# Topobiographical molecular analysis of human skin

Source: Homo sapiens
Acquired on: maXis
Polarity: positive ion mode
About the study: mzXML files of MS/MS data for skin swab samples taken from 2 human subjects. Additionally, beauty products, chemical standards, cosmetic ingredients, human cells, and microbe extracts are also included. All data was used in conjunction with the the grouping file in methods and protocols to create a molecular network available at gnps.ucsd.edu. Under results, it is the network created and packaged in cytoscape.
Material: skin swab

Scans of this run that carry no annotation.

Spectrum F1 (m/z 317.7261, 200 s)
149.0582 1000
150.0623 325
105.0343 235
130.0494 205
147.0760 178
299.1961 174
316.1989 141
198.0812 101
133.0661 91
281.1749 91

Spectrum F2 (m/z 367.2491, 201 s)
365.1362 1000
365.1931 271
251.1288 194
309.1718 169
293.1300 75
239.1281 65
258.1063 65
243.0981 61
233.0946 59
137.0611 55

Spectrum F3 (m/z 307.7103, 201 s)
219.1571 1000
305.1348 411
299.1678 316
248.1553 297
144.1003 278
111.0780 272
301.1760 240
306.1313 240
300.1797 234
283.0408 228

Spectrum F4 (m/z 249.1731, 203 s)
209.0727 1000
155.0355 822
150.0619 689
191.0589 689
205.1268 666
117.0913 644
103.0581 622
131.0577 622
117.0483 578
216.0287 533

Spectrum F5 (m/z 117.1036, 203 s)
89.0584 1000
115.0522 540
90.0637 480
101.0557 480
86.8736 440
97.9855 440
102.0655 440
115.0373 380

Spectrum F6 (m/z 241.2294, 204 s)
181.0849 1000
163.0739 936
109.0650 698
239.1251 619
143.0820 603
201.0433 492
207.1339 492
220.1007 492
223.1732 492
151.0719 476

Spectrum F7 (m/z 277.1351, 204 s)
262.1392 1000
177.1633 500
137.0948 476
205.1656 417
201.1231 357
225.2035 357
251.1285 357
195.0928 345
176.1328 333
109.0672 310

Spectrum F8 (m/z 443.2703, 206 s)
329.1164 1000
330.1198 97
425.2143 67
233.0787 65
331.1142 60
189.0337 48
143.0272 45
123.0261 43
179.0471 37
116.0152 36

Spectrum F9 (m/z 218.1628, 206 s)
201.1122 1000
111.0436 281
202.1163 273
129.0560 213
183.1006 117
101.0591 96
112.0447 52
191.0568 49
202.0830 47
165.0904 38

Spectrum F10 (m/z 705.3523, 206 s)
181.0488 1000
343.1035 417
365.1360 399
199.0597 124
219.0992 104
366.1367 96
327.1544 88
140.0450 84
137.0605 78
344.1008 72

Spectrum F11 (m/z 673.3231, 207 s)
181.0497 1000
313.0900 347
343.1019 299
151.0389 197
182.0549 146
331.1563 116
344.1070 100
137.0595 90
325.0886 90
314.0964 89

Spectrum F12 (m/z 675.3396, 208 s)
151.0388 1000
313.0924 611
365.1373 151
314.0961 142
137.0595 141
169.0496 121
181.0496 85
295.0815 76
152.0423 69
327.1588 66

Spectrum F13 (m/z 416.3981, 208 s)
300.2164 1000
260.1873 978
179.0496 847
379.2533 782
363.2053 695
310.6690 652
135.0758 630
323.9063 630
121.0659 609
153.0889 609

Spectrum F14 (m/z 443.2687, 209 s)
329.1162 1000
331.1314 472
179.0465 216
233.0754 157
330.1212 157
234.0817 131
226.1053 108
86.0029 98
196.1048 95
233.1125 92

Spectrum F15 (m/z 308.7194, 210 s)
220.1653 1000
300.1776 276
162.0221 245
257.1712 222
307.1620 203
299.6798 119
300.6794 99
301.1824 65
258.1699 57
144.1004 41

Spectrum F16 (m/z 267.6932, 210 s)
162.0208 1000
216.1504 824
259.1516 317
116.0139 295
144.0097 247
245.1559 211
265.1011 211
249.1474 189
266.1418 185
109.1022 159

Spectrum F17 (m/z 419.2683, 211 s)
241.1793 1000
223.1700 892
402.1946 414
242.1793 165
205.1583 143
167.0721 141
316.1966 139
326.1797 128
233.0777 119
383.1956 115

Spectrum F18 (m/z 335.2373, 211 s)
162.0212 1000
318.1729 224
144.0108 156
215.1454 97
163.0246 74
116.0164 54
150.0619 44
319.1777 40
157.1572 38
300.1630 37

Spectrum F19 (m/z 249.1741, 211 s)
247.1284 1000
129.0466 833
121.0636 714
178.0588 690
150.0619 666
189.0885 666
209.0867 643
133.1050 619
235.1203 619
151.0743 595

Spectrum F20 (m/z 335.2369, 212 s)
162.0217 1000
318.1730 263
215.1460 112
163.0231 104
144.0105 76
116.0158 55
317.1126 48
150.0623 44
319.1734 39
164.0176 38

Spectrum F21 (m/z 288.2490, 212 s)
229.1438 1000
144.1025 285
127.1093 267
201.1032 256
151.1109 209
207.1392 169
143.0939 163
125.0799 151
191.1104 151
192.0665 151

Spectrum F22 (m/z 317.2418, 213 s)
149.0591 1000
130.0499 424
147.0774 421
105.0327 328
299.1931 235
185.0390 224
282.1707 210
107.0488 172
251.0940 134
108.0476 126

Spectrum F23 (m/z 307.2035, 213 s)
131.0494 1000
107.0484 781
173.0944 525
187.1098 369
305.1393 362
223.1315 294
117.0720 269
161.0949 256
213.1287 256
145.0994 219

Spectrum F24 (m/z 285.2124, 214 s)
130.0500 1000
107.0492 868
147.0766 805
129.0656 405
139.1121 303
239.1749 233
156.1372 185
268.1553 161
108.0537 155
240.1618 138

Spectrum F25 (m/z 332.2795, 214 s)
149.0594 1000
162.0216 539
105.0331 426
318.1734 324
255.1574 276
273.1732 182
144.0101 174
153.1255 158
257.1680 124
145.0488 118

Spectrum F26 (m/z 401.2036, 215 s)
383.1491 1000
217.0861 903
330.1125 817
225.1843 680
351.1235 513
371.1489 492
323.1280 381
331.1191 355
207.0630 340
291.0952 340

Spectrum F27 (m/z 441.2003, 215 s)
265.1808 1000
247.1684 417
426.1985 312
441.2044 289
340.2065 216
229.1527 179
149.0952 174
266.1862 174
179.0523 161
248.1732 161

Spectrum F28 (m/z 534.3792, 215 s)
337.1082 1000
235.0778 889
214.1560 750
519.7917 750
233.0772 722
266.1598 722
335.1956 722
152.1074 694
371.0314 694
197.1420 666

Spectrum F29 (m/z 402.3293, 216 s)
400.2692 1000
145.0446 100
383.1507 96
217.0884 78
197.1492 70
330.1091 70
247.0984 66
163.1501 61
367.2173 54
121.1018 53

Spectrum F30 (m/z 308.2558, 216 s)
162.0206 1000
179.0478 704
144.0107 544
116.0171 504
122.0621 440
180.0488 400
163.0250 368
192.1508 360
177.1316 344
184.1537 304

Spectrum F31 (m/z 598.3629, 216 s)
184.0733 1000
595.2997 349
124.9978 263
374.1937 230
516.4563 217
207.9872 204
97.0666 191
171.1161 191
514.7949 191
595.3313 191

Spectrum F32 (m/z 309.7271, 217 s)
221.1739 1000
162.0211 386
301.6916 279
308.2234 236
258.1796 152
116.0162 139
300.6888 139
301.1818 128
144.0110 115
179.0472 107

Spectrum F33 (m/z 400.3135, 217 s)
239.1657 1000
323.1818 826
197.1517 797
119.0530 464
341.1972 449
144.1042 435
315.0861 435
163.0786 420
365.2349 420
155.1062 406

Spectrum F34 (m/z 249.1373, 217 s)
169.0651 1000
211.0839 966
165.0436 900
189.1351 866
131.0487 833
107.0459 799
233.1188 799
192.0749 766
194.0778 733
221.0754 733

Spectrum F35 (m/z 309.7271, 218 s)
221.1737 1000
162.0215 472
258.1800 260
301.1805 217
293.2083 113
302.1904 111
300.6857 108
308.2202 100
116.0162 74
147.1145 74

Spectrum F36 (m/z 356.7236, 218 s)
184.0730 1000
104.1069 482
268.1646 446
163.0740 269
348.1671 182
124.9978 163
162.0220 163
347.6750 135
185.0782 124
348.6755 112

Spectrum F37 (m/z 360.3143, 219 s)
163.0748 1000
283.1895 299
105.0333 292
164.0777 102
104.1073 80
165.0831 68
238.1326 53
195.1009 50
306.6657 50
223.1789 48

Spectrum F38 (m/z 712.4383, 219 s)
184.0731 1000
104.1066 239
366.1381 233
366.1946 211
367.1409 211
579.3394 211
393.2260 206
209.0879 200
465.2579 200
147.0786 194

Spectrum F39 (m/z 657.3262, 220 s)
181.0499 1000
343.1031 338
107.0512 116
339.1553 109
175.0763 95
199.0600 94
133.0621 78
153.0511 74
245.1387 73
110.0350 65

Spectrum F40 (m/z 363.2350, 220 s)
162.0206 1000
167.1429 789
346.1713 539
270.1536 409
361.2751 404
360.2755 389
164.0787 365
163.0737 336
345.2221 303
116.0197 284

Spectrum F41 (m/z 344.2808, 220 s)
163.0744 1000
105.0331 430
291.1934 114
311.2226 112
267.1573 110
211.1733 75
164.0767 73
139.0794 62
225.1109 60
153.1315 58

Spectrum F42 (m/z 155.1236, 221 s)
95.0849 1000
109.1002 843
137.0951 524
127.1104 345
110.1041 240
99.0436 215
113.0593 200
133.0499 200
138.0979 164
100.0821 156

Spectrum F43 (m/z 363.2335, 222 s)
164.0780 1000
105.0333 639
163.0755 617
167.0700 532
125.0978 479
361.1651 479
195.0962 468
247.0825 468
156.1090 458
155.1080 447

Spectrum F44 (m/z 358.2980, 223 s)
163.0754 1000
184.0725 961
105.0329 324
197.1518 257
151.1495 224
299.1848 209
179.1446 197
162.0216 185
269.1761 170
353.2656 162

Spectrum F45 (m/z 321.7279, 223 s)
233.1755 1000
270.1773 779
162.0211 510
116.0152 431
224.1684 348
162.1121 319
272.1836 299
313.6773 206
313.1837 196
144.0983 191

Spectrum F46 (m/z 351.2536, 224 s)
349.1981 1000
211.1324 480
333.2050 202
233.1114 191
190.1317 168
100.1046 156
151.0972 156
318.1832 150
121.0046 145
167.0983 145

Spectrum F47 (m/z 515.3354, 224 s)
319.2293 1000
117.0698 700
337.1005 700
131.0874 684
247.1671 650
137.1308 617
145.1001 617
91.0557 600
265.1774 600
211.1453 567

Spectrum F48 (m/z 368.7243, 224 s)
184.0733 1000
366.1400 835
367.1442 500
104.1074 475
367.2048 424
258.1050 399
280.1672 221
185.0758 203
147.0825 184
215.1268 184

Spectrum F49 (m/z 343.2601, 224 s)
163.0753 1000
105.0334 404
164.0790 198
311.2210 102
293.2148 80
309.2115 72
177.1249 70
227.1657 70
106.0355 63
209.1543 61

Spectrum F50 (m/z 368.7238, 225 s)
366.1374 1000
184.0726 422
367.1563 396
280.1594 391
367.2094 287
104.1079 213
119.0877 208
305.2195 203
185.0776 187
258.1126 177

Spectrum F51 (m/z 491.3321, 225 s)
313.2351 1000
295.2264 650
195.0436 370
277.2162 370
179.0488 315
473.2607 280
314.2421 257
145.0610 249
217.1905 230
474.2543 222

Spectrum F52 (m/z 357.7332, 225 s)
184.0738 1000
269.1736 737
104.1066 432
163.0749 409
116.0150 202
162.0222 177
185.0768 145
349.1770 121
306.1787 117
124.9997 106

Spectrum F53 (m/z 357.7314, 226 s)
184.0736 1000
269.1726 766
163.0761 742
104.1060 520
162.0213 445
349.1805 284
105.0327 227
125.0000 199
116.0167 192
258.1103 168

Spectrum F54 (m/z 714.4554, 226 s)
184.0730 1000
104.1086 469
105.0707 382
141.0914 214
185.0723 202
556.7153 202
121.0660 179
235.0657 179
471.6877 179
315.1638 173

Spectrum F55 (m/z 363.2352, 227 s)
162.0219 1000
167.1429 973
346.1668 435
163.0755 252
270.1542 249
243.0971 225
105.0332 185
272.1324 168
116.0139 143
185.1529 133

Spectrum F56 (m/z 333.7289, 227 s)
149.0604 1000
105.0337 169
150.0631 151
245.1691 126
315.1263 82
162.0242 80
179.0497 71
296.1950 69
162.1141 67
317.1771 67

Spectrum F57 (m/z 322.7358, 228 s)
234.1823 1000
321.1679 529
162.0224 505
314.1852 369
305.2110 277
116.0160 199
271.1902 199
307.1937 194
289.1805 189
179.0525 185

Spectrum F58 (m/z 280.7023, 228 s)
272.1574 1000
229.1595 624
162.0223 592
244.1268 330
145.0586 312
244.1544 271
251.1324 261
237.1219 252
144.0089 248
273.1595 220

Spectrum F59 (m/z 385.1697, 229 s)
267.1980 1000
249.1837 770
151.1114 327
342.2044 203
325.0968 140
323.0869 137
351.2240 130
231.1737 123
355.1124 120
133.0661 113

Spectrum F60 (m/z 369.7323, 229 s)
184.0738 1000
281.1738 251
116.0219 155
162.0221 152
125.0008 140
272.1681 140
361.1822 129
185.0738 119
131.0831 116
258.1082 114
